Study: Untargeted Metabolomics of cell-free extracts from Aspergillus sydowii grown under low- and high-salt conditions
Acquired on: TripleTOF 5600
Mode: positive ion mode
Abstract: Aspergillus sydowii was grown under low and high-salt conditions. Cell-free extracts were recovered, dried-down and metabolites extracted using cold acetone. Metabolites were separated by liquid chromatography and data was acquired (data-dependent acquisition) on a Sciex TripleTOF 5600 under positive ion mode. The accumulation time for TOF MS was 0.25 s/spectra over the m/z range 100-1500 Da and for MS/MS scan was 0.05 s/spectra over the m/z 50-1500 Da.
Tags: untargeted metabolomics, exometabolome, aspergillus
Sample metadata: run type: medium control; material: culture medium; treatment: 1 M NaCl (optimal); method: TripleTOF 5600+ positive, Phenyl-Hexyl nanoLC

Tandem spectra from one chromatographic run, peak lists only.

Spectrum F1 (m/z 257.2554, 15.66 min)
{257.258   1000 / 239.166   75 / 239.157   12 / 239.146   19 / 239.118   50 / 239.091   8 / 239.070   12 / 239.050   17 / 229.134   16 / 229.088   24 / 221.179   18 / 221.166   20 / 221.148   8 / 216.026   8 / 212.224   8 / 212.201   384 / 211.145   234 / 201.095   15 / 195.132   15 / 161.135   14 / 145.127   29 / 145.113   10 / 143.080   84 / 133.098   12 / 109.101   8 / 83.086   10 / 69.072   9}

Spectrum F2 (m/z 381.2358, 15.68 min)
{370.045   169 / 363.251   363 / 363.231   279 / 363.193   391 / 345.233   54 / 335.100   161 / 335.055   107 / 335.015   161 / 327.709   159 / 321.165   263 / 317.167   365 / 307.159   642 / 299.164   76 / 289.138   374 / 285.186   148 / 284.189   296 / 257.150   141 / 245.159   321 / 235.114   180 / 233.155   89 / 216.125   172 / 202.107   1000 / 184.123   477 / 167.114   189 / 141.057   174 / 123.122   33 / 123.111   146 / 74.059   101}

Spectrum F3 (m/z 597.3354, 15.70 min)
{597.338   1000 / 595.414   7 / 465.290   17 / 409.253   11 / 407.209   6 / 383.218   220 / 343.192   5 / 298.190   11 / 255.149   10 / 216.122   130 / 182.158   8 / 182.115   23 / 176.090   6 / 159.064   9 / 138.127   8 / 123.115   18 / 122.094   14}

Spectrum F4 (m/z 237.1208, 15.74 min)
{219.152   443 / 219.122   20 / 219.103   31 / 219.084   127 / 217.143   303 / 201.165   24 / 195.996   35 / 195.932   27 / 195.099   45 / 191.117   1000 / 181.112   28 / 167.071   27 / 165.900   57 / 151.074   21 / 149.037   47 / 149.025   31 / 145.098   36 / 135.057   50 / 128.950   25 / 123.118   23 / 123.055   52 / 123.002   32 / 121.005   25}

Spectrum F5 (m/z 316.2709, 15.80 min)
{316.276   295 / 298.177   509 / 298.151   127 / 298.105   191 / 298.082   191 / 284.202   186 / 284.095   62 / 281.168   185 / 275.061   703 / 275.041   92 / 270.064   91 / 263.168   120 / 257.051   827 / 247.117   232 / 243.151   115 / 224.053   166 / 216.128   163 / 216.114   298 / 203.112   158 / 202.105   839 / 197.114   104 / 184.131   100 / 176.101   636 / 171.123   97 / 159.076   139 / 157.105   277 / 156.097   138 / 154.020   91 / 143.092   221 / 136.066   129 / 133.110   128 / 132.104   339 / 123.116   164 / 86.099   137 / 67.056   60 / 60.058   1000}

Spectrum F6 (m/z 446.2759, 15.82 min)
{446.275   1000 / 438.322   26 / 430.100   72 / 430.082   171 / 428.275   102 / 410.259   26 / 382.207   25 / 360.035   64 / 358.095   32 / 342.014   659 / 341.018   204 / 338.232   70 / 326.003   55 / 324.994   39 / 293.204   56 / 285.185   21 / 284.201   28 / 275.195   35 / 202.109   86 / 184.172   17 / 148.067   15 / 147.065   92 / 145.042   15 / 136.061   186 / 74.046   15}

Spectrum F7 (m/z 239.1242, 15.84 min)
{239.123   1000 / 221.163   148 / 221.117   46 / 221.093   83 / 203.146   18 / 197.079   61 / 193.091   104 / 193.043   56 / 185.128   17 / 183.110   34 / 165.021   104 / 145.015   22 / 123.001   34}

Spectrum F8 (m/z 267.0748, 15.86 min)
{267.074   991 / 250.963   39 / 249.156   39 / 249.133   1000 / 249.068   653 / 249.054   219 / 231.132   56 / 231.117   58 / 231.097   56 / 225.112   74 / 222.112   55 / 221.173   55 / 221.159   36 / 221.146   28 / 221.068   55 / 209.115   89 / 207.082   35 / 197.069   182 / 189.173   34 / 181.069   101 / 181.058   84 / 179.055   33 / 175.109   65 / 145.096   114 / 129.073   56 / 101.054   37 / 95.088   48 / 67.056   20}

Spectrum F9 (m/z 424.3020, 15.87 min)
{424.307   1000 / 407.253   34 / 406.280   21 / 389.267   38 / 389.243   13 / 378.275   17 / 371.265   29 / 361.208   24 / 360.161   14 / 360.136   61 / 353.248   36 / 332.140   12 / 330.136   15 / 324.248   15 / 324.219   164 / 324.077   11 / 307.249   11 / 292.091   11 / 291.121   15 / 285.179   14 / 284.215   14 / 284.196   7 / 284.185   20 / 284.171   18 / 262.067   102 / 245.046   13 / 243.151   13 / 235.080   10 / 216.119   13 / 202.105   26}

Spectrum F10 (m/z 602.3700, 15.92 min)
{602.363   466 / 585.352   102 / 567.371   67 / 567.351   67 / 567.330   167 / 567.294   134 / 479.276   31 / 435.245   88 / 391.249   222 / 373.216   136 / 347.199   196 / 303.185   294 / 259.153   328 / 215.126   1000 / 133.083   49 / 89.063   27}

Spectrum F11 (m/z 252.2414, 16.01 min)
{252.244   1000 / 235.193   25 / 234.198   18 / 234.141   508 / 234.116   64 / 234.021   64 / 222.159   24 / 218.986   18 / 217.132   94 / 216.133   35 / 206.164   17 / 206.087   17 / 192.151   17 / 188.983   81 / 188.018   41 / 188.007   38 / 181.068   16 / 175.973   35 / 168.083   57 / 167.091   16 / 166.091   49 / 164.117   21 / 164.063   15 / 160.999   15 / 158.979   28 / 158.970   30 / 158.105   15 / 140.045   50 / 139.033   38 / 130.071   23 / 125.111   18 / 121.088   33 / 91.058   15 / 79.056   14 / 76.029   21 / 75.029   55}

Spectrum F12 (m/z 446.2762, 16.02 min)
{446.274   1000 / 430.107   10 / 430.087   56 / 428.268   65 / 410.268   25 / 371.258   10 / 353.248   21 / 342.018   108 / 341.995   17 / 341.033   7 / 341.018   33 / 335.273   16 / 335.228   37 / 325.988   18 / 317.230   20 / 275.193   29 / 253.155   10 / 227.142   11 / 148.069   9 / 147.116   6 / 147.068   8 / 136.061   249 / 123.116   8 / 73.049   7}

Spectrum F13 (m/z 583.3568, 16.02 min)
{583.357   1000 / 537.293   7 / 451.336   7 / 435.178   7 / 416.259   36 / 416.228   29 / 395.257   10 / 381.128   28 / 369.239   274 / 329.218   19 / 329.193   12 / 311.214   23 / 299.121   29 / 298.219   11 / 298.196   95 / 286.168   8 / 217.159   7 / 216.122   276 / 202.120   17 / 202.105   27 / 176.096   6 / 168.138   42 / 166.155   21 / 159.063   16 / 145.050   8 / 123.120   31 / 119.086   7}

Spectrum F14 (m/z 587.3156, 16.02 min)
{587.311   1000 / 540.338   64 / 399.206   19 / 373.193   365 / 326.209   39 / 326.191   9 / 298.212   37 / 242.147   11 / 216.149   10 / 216.121   329 / 202.111   20 / 159.060   16 / 125.097   29 / 123.122   15}

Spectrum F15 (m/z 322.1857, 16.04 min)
{322.188   197 / 305.188   62 / 304.194   478 / 304.153   992 / 304.048   62 / 234.129   251 / 234.018   1000 / 233.990   108 / 227.098   586 / 219.167   209 / 218.995   209 / 216.120   156 / 202.106   151 / 192.004   147 / 190.031   49 / 188.987   425 / 188.977   253 / 188.016   843 / 184.135   192 / 175.974   727 / 158.971   223 / 157.052   89 / 145.054   43 / 143.092   85 / 136.067   165 / 123.114   392}

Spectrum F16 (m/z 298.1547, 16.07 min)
{298.155   623 / 282.052   1000 / 281.132   86 / 280.184   30 / 280.166   43 / 270.151   42 / 266.011   23 / 257.067   39 / 257.049   37 / 253.151   40 / 253.137   48 / 252.201   40 / 249.983   30 / 202.109   36 / 182.062   97 / 166.126   21 / 144.084   47 / 134.064   44 / 133.067   21 / 130.063   36}

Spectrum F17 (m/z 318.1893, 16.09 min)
{302.177   311 / 301.182   173 / 301.160   884 / 300.201   138 / 300.119   275 / 283.150   452 / 272.269   180 / 267.149   162 / 259.974   128 / 245.157   218 / 229.093   538 / 227.138   150 / 203.117   113 / 202.113   226 / 202.098   170 / 201.101   113 / 194.140   111 / 194.117   139 / 192.129   110 / 188.989   137 / 184.134   229 / 183.098   242 / 179.102   133 / 165.089   332 / 157.086   1000 / 145.045   144 / 137.096   209 / 123.117   199 / 123.079   154 / 117.074   194 / 115.075   181 / 109.067   166 / 101.062   140 / 99.043   294 / 97.065   272 / 81.069   204}

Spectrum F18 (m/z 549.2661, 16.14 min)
{531.346   42 / 531.204   42 / 531.125   50 / 506.195   33 / 503.211   49 / 495.232   43 / 495.214   151 / 477.213   130 / 477.190   95 / 467.202   73 / 465.207   63 / 465.187   78 / 462.205   1000 / 454.209   39 / 449.213   41 / 447.217   38 / 447.182   361 / 444.198   410 / 442.171   102 / 440.154   53 / 431.195   63 / 431.164   40 / 426.185   403 / 424.208   30 / 424.177   65 / 424.161   37 / 416.186   40 / 413.187   121 / 413.094   30 / 408.182   210 / 408.159   37 / 406.159   37 / 405.150   29 / 390.176   79 / 382.163   64 / 373.159   37}

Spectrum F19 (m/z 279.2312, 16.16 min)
{279.230   179 / 261.222   22 / 261.133   56 / 205.086   114 / 149.024   1000 / 95.083   20}

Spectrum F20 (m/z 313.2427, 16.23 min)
{313.240   630 / 298.044   87 / 295.222   300 / 295.096   52 / 277.220   210 / 277.185   34 / 267.185   77 / 267.106   66 / 257.243   75 / 241.191   47 / 227.133   137 / 226.183   61 / 223.138   60 / 223.058   60 / 219.038   45 / 215.139   74 / 208.175   44 / 203.769   29 / 202.110   110 / 202.094   43 / 200.165   1000 / 185.115   41 / 171.115   21 / 154.158   45 / 149.089   49 / 149.066   82 / 149.058   114 / 149.026   111 / 127.104   23 / 123.117   34 / 91.057   63}

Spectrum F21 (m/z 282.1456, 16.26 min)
{264.202   572 / 264.180   762 / 264.135   286 / 258.175   754 / 246.231   368 / 246.151   368 / 246.096   368 / 241.057   546 / 236.175   180 / 236.086   541 / 223.027   175 / 202.106   1000 / 188.092   322 / 175.099   310 / 152.033   578 / 144.089   563}

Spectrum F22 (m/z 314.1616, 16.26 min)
{296.244   109 / 286.170   27 / 278.223   26 / 278.207   82 / 272.887   52 / 272.872   78 / 268.175   26 / 268.155   120 / 258.857   127 / 254.856   126 / 243.144   172 / 214.145   679 / 214.133   146 / 212.149   46 / 203.118   68 / 202.103   67 / 201.178   126 / 201.165   265 / 200.860   134 / 200.159   240 / 192.054   267 / 182.112   64 / 174.037   62 / 166.131   102 / 154.155   122 / 150.063   50 / 124.119   70 / 123.117   1000 / 92.032   121 / 81.076   28}

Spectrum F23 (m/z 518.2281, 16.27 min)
{500.361   31 / 482.270   35 / 464.276   226 / 462.257   30 / 454.207   22 / 393.145   31 / 353.143   59 / 339.259   39 / 337.247   51 / 325.155   1000 / 313.159   56 / 307.163   31 / 307.136   31 / 280.133   76 / 266.164   46 / 265.133   131 / 256.135   73 / 235.109   59 / 234.097   21 / 210.126   61 / 178.093   65 / 166.083   23 / 120.081   48 / 91.056   38}

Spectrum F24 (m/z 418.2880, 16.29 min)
{416.227   386 / 364.251   49 / 352.249   30 / 339.238   64 / 338.233   891 / 324.217   138 / 311.711   154 / 311.210   1000 / 298.203   231 / 291.196   43 / 216.123   310 / 202.107   177 / 195.137   35 / 184.133   47 / 159.064   44 / 123.117   89}

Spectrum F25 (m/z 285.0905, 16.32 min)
{267.161   29 / 267.076   55 / 249.184   50 / 249.147   44 / 239.084   1000 / 203.181   80 / 183.020   97 / 171.021   217 / 153.998   104}

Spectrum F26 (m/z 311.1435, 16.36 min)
{311.148   355 / 294.174   115 / 293.238   72 / 293.211   1000 / 293.143   46 / 275.203   782 / 269.050   82 / 265.217   37 / 265.189   56 / 265.157   115 / 265.056   44 / 257.194   117 / 248.117   157 / 247.121   57 / 239.166   43 / 223.107   43 / 223.059   60 / 221.078   45 / 211.136   61 / 202.107   133 / 195.143   84 / 181.128   51 / 177.125   45 / 171.100   149 / 169.101   65 / 167.105   44 / 163.111   70 / 159.115   77 / 151.117   70 / 149.131   42 / 149.092   42 / 139.109   47 / 135.082   47 / 133.098   40 / 125.095   112 / 107.086   42}

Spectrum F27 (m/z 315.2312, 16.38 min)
{300.082   52 / 300.069   45 / 300.060   82 / 297.272   22 / 297.226   1000 / 297.078   22 / 287.214   68 / 282.051   185 / 279.218   387 / 279.187   32 / 279.175   32 / 255.172   82 / 253.167   41 / 251.177   41 / 241.156   180 / 229.155   84 / 229.132   29 / 227.037   29 / 223.164   29 / 223.151   25 / 223.142   138 / 223.066   99 / 219.100   30 / 215.142   216 / 202.107   125 / 197.134   78 / 186.142   26 / 185.129   26 / 175.157   34 / 171.113   67 / 163.070   33 / 159.123   41 / 156.144   32 / 149.096   31 / 143.095   46 / 143.086   23}

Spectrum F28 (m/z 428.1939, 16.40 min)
{410.246   31 / 387.171   1000 / 382.148   35 / 370.201   21 / 369.163   417 / 367.142   36 / 364.157   75 / 353.212   22 / 351.149   280 / 335.245   35 / 323.148   34 / 295.069   20 / 287.081   207 / 270.089   37 / 269.069   423 / 268.071   43 / 264.064   127 / 263.070   81 / 241.077   136 / 235.105   24 / 229.037   101 / 211.022   36 / 202.092   27 / 199.028   49 / 195.032   31 / 185.011   150 / 183.027   26 / 181.017   67 / 173.010   22 / 171.001   20 / 170.987   45 / 167.002   21 / 158.995   40 / 156.980   39}

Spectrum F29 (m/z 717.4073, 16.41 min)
{717.408   24 / 387.169   1000 / 369.159   282 / 351.146   116 / 350.155   21 / 287.080   87 / 269.069   158 / 268.072   47 / 267.067   58 / 241.072   58 / 229.038   72 / 199.028   37 / 185.010   51 / 170.995   36}

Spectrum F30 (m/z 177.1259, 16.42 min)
{177.127   357 / 159.117   59 / 149.130   23 / 149.023   21 / 89.061   1000 / 61.031   270}

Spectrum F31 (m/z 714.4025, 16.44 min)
{560.284   36 / 478.199   171 / 438.160   64 / 398.140   21 / 385.167   581 / 384.167   252 / 367.155   434 / 366.150   162 / 350.153   47 / 349.145   448 / 348.140   192 / 332.138   90 / 330.131   34 / 284.071   30 / 268.076   30 / 267.067   1000 / 266.064   252 / 253.050   36 / 248.048   21 / 239.071   24 / 238.067   32 / 227.033   53}

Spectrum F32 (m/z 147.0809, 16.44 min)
{147.082   1000 / 119.088   93 / 89.062   768 / 61.031   228}

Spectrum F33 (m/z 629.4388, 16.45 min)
{479.215   38 / 386.170   42 / 385.189   21 / 369.210   24 / 369.194   54 / 368.174   22 / 367.160   34 / 366.164   22 / 349.141   22 / 299.197   1000 / 295.223   48 / 277.227   24 / 277.208   36 / 268.061   29 / 267.071   37 / 243.133   27 / 228.044   28 / 225.125   387 / 197.128   851 / 195.138   40 / 188.168   78 / 177.131   23 / 171.110   28 / 132.107   20 / 129.067   42 / 86.097   32}

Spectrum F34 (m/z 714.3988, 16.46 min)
{560.283   35 / 478.196   169 / 438.171   80 / 385.168   674 / 384.171   277 / 367.157   535 / 366.154   203 / 350.157   64 / 349.147   564 / 348.143   220 / 332.145   85 / 330.131   22 / 284.070   21 / 268.075   31 / 267.068   1000 / 266.062   306 / 253.052   36 / 239.073   23 / 238.069   36 / 227.034   54 / 226.039   23}

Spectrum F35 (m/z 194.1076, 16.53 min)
{185.110   167 / 185.098   1000 / 176.095   758 / 167.091   792 / 166.159   53 / 158.087   51 / 153.043   202 / 118.060   44 / 83.088   37}

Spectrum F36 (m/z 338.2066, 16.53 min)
{338.202   1000 / 324.202   76 / 320.252   265 / 320.186   101 / 303.207   98 / 302.213   98 / 301.195   147 / 301.167   98 / 297.062   73 / 294.189   145 / 293.110   121 / 292.683   97 / 291.196   410 / 285.188   119 / 281.058   189 / 267.161   115 / 266.830   369 / 265.159   644 / 256.153   113 / 250.157   804 / 246.134   299 / 245.145   144 / 243.139   88 / 227.138   85 / 216.130   239 / 216.118   322 / 206.102   81 / 202.103   351 / 184.132   192 / 159.065   240 / 156.105   141 / 145.046   102 / 143.094   406 / 124.111   150 / 123.116   274 / 56.053   159}

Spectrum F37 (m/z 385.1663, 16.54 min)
{367.301   124 / 367.232   69 / 367.218   79 / 367.160   581 / 367.139   52 / 349.235   44 / 349.146   1000 / 339.222   32 / 339.193   225 / 331.146   44 / 331.135   21 / 331.123   53 / 329.115   32 / 321.198   32 / 281.046   77 / 267.063   335 / 257.057   91 / 255.032   28 / 245.057   28 / 245.040   84 / 241.052   27 / 239.034   115 / 237.049   76 / 227.037   955 / 225.009   90 / 221.084   98 / 217.082   43 / 207.036   25 / 202.103   33 / 195.137   57 / 182.969   32 / 181.029   32 / 150.980   29}

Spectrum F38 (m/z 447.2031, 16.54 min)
{431.080   49 / 429.263   49 / 429.251   146 / 429.097   98 / 389.163   93 / 343.030   371 / 343.013   1000 / 342.029   87 / 342.018   261 / 341.904   131 / 341.030   500 / 326.994   43 / 326.977   256 / 297.138   244 / 297.122   122 / 279.126   158 / 227.038   107 / 147.068   43 / 133.064   691 / 73.053   121}

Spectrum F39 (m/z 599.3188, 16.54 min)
{599.316   1000 / 411.218   47 / 385.200   484 / 353.200   12 / 345.180   12 / 345.161   37 / 338.209   30 / 338.198   49 / 338.173   12 / 298.211   27 / 263.127   14 / 216.145   10 / 216.123   316 / 202.111   36 / 137.096   23 / 123.114   22}

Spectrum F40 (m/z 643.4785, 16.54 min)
{625.447   146 / 489.370   29 / 471.334   98 / 387.155   76 / 369.185   37 / 355.257   24 / 355.222   49 / 353.219   110 / 313.236   57 / 313.179   46 / 295.234   231 / 295.220   175 / 277.219   1000 / 259.200   145 / 249.230   41 / 241.190   75 / 231.221   30 / 221.145   29 / 195.157   27 / 195.139   150 / 181.125   26 / 181.112   26 / 177.128   34 / 175.146   51 / 173.142   34 / 173.122   51 / 173.110   107 / 171.116   51 / 171.096   122 / 167.104   107 / 161.134   33 / 155.107   431 / 149.135   79 / 149.098   24 / 109.097   47 / 95.090   44}
